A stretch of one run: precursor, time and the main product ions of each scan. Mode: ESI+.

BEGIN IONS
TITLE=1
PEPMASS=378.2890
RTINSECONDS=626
378.2885 100
360.3292 10
359.3121 12
359.2332 15
342.3174 9
342.2369 15
341.3027 50
341.2364 7
340.9991 9
324.2444 9
299.1060 11
299.0525 17
289.1660 7
273.9692 7
269.2720 16
268.2697 27
267.2693 47
266.9179 9
245.1584 40
223.0488 7
149.0134 20
121.0293 9
112.0237 18
109.0986 19
99.1105 11
97.0960 10
85.0940 9
81.0705 15
END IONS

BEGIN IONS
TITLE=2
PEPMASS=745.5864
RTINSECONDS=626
741.5534 3
567.4321 6
566.4310 3
565.4255 3
564.9145 6
509.2795 3
507.2926 5
489.2641 5
433.2511 6
388.2795 9
387.7737 7
387.2738 18
386.7789 3
385.7787 7
384.3063 9
383.3025 58
382.3017 100
381.2965 33
377.1985 3
359.3187 9
341.3045 9
253.1433 4
242.0274 4
203.0289 4
177.9727 3
163.9859 3
135.0103 5
83.0852 4
END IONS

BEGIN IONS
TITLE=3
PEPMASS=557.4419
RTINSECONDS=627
557.4421 10
415.2728 10
415.2411 6
398.7988 9
388.1389 5
387.7960 7
379.2886 13
378.7883 80
378.2900 100
359.2377 9
359.0323 6
355.0611 9
341.3067 8
341.2383 29
285.0432 6
283.0384 9
267.0322 6
266.1703 7
254.1635 8
252.7776 6
245.1500 16
226.0636 7
226.0430 7
225.0418 6
223.0500 24
166.0458 7
149.0157 13
81.0656 9
END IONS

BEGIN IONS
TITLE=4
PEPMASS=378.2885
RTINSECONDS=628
378.2905 100
360.2377 6
359.2516 28
350.2680 12
341.3012 36
341.2492 11
341.2219 11
340.7527 5
340.3652 5
249.2611 12
223.0618 10
193.1928 9
179.1002 11
149.0119 10
123.1145 9
113.1300 9
93.0329 15
85.0996 10
END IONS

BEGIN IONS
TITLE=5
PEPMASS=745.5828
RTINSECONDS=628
567.9311 12
566.4141 12
510.2674 7
417.2284 8
398.0883 9
390.4658 7
389.7723 7
388.2803 12
387.7726 19
387.2760 32
387.2184 9
385.7684 16
384.3187 26
383.3077 53
382.2975 100
382.2224 10
381.2998 25
359.3159 17
341.3042 15
324.2281 10
267.2638 17
243.0873 9
241.0181 8
190.9867 11
166.9811 9
138.1299 7
124.0841 10
85.1012 12
END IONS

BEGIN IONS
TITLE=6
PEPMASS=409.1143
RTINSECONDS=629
409.1171 100
407.3433 2
378.2898 5
346.2976 3
327.1825 3
301.0482 3
247.0509 2
245.0278 3
225.0441 3
223.0446 4
215.0205 3
212.9988 4
163.1117 3
117.9462 4
END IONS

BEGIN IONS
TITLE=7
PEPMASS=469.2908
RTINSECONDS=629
469.2896 100
467.2860 6
467.1226 8
444.1167 7
443.0914 22
381.9250 8
357.1690 10
354.9883 9
341.2958 6
327.1404 11
301.1303 6
299.0744 16
209.1565 12
207.0312 5
202.9721 9
187.9459 15
155.0014 11
151.0357 13
119.0912 11
END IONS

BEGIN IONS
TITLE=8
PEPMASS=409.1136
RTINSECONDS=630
409.1123 100
407.3302 1
381.0348 1
365.9920 1
343.2043 2
319.9970 1
309.8049 1
302.0689 1
302.0458 1
301.0477 1
300.0794 1
298.0700 1
270.8803 1
236.9832 1
232.0283 1
226.0441 3
225.0602 1
221.8714 1
212.0059 2
210.0086 1
209.0333 1
199.0612 1
157.8963 1
150.9584 1
123.1113 1
111.1155 1
END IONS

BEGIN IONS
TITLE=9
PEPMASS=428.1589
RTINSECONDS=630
428.1609 24
425.3411 10
372.0304 8
371.1172 18
370.1164 41
369.1178 52
357.0329 7
301.0580 10
300.0572 34
299.0653 100
281.0705 9
281.0449 21
280.8331 7
275.8939 9
248.9846 12
226.0463 10
225.0420 19
209.0087 11
197.1566 11
195.0724 8
187.0394 8
168.0580 15
167.0550 99
165.0747 14
149.0450 29
147.0630 11
137.1301 12
88.0721 10
END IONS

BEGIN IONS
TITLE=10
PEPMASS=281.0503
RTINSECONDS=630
281.0508 11
279.1201 28
266.9962 100
266.9665 34
265.2780 28
265.0132 52
258.8936 13
247.0153 16
238.0874 30
230.1216 31
223.0249 18
221.2032 21
221.0867 29
210.9860 41
210.0041 28
205.0223 15
190.9993 15
189.9857 30
180.9462 13
174.9040 27
149.1295 33
END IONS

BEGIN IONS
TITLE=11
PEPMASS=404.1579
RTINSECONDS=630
385.3265 11
384.0092 7
343.1861 6
308.9558 9
302.0551 8
301.0444 11
300.0760 20
299.0606 71
298.0756 18
297.0776 42
283.0274 9
282.0598 13
281.0466 38
267.0216 8
265.0159 17
241.0232 13
229.0148 10
227.0226 16
226.0437 29
225.0402 64
224.0584 10
223.0987 7
223.0628 100
210.0116 10
208.0357 9
207.0262 28
177.0289 7
169.0074 8
END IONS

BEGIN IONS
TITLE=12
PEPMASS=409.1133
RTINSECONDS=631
409.1131 100
404.1849 1
390.3533 1
300.0627 4
299.1344 1
299.0565 2
283.0434 2
270.9773 2
225.0556 2
177.0466 1
174.9918 2
117.0330 2
END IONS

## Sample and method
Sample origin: Citrus sinensis
Mass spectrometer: maXis 4G
Sample: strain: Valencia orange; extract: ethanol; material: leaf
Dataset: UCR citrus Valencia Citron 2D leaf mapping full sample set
